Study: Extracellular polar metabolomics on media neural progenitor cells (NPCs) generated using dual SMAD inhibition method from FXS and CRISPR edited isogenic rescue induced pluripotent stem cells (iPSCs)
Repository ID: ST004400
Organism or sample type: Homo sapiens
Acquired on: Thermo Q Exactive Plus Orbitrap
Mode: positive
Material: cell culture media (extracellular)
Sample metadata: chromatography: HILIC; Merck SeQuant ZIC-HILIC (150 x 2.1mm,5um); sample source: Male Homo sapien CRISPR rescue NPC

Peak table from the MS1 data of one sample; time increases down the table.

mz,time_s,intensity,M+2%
278.994,866,2.8e4,-
100.040,867,4.4e4,-
120.066,867,4.4e4,-
298.902,867,3.8e4,-
257.113,869,4.2e4,-
75.058,869,4.1e4,-
179.081,869,3.7e4,-
140.021,869,3.2e4,-
293.934,870,3.1e4,-
156.990,872,6.2e4,-
168.138,872,5.5e4,-
176.139,872,3.4e4,-
326.228,872,3.1e4,-
313.175,872,3.0e4,-
126.103,873,3.1e5,-
193.097,873,6.5e4,-
215.102,873,4.2e4,-
149.060,873,2.8e4,-
248.196,874,4.3e4,-
193.122,876,5.1e4,-
208.165,876,4.2e4,-
122.086,876,4.2e4,-
198.079,876,3.1e4,-
147.084,876,2.9e4,-
118.083,877,7.2e4,-
122.060,877,3.9e4,-
133.133,877,3.6e4,-
234.185,877,3.4e4,-
123.060,879,5.2e4,-
126.128,879,3.6e4,-
140.997,879,3.2e4,-
119.086,880,1.3e5,-
278.903,882,4.2e4,-
163.075,882,3.9e4,-
375.013,882,3.5e4,-
205.086,882,3.2e4,-
280.162,882,2.9e4,-
184.108,883,4.8e4,-
174.149,883,4.1e4,-
97.084,885,4.4e4,-
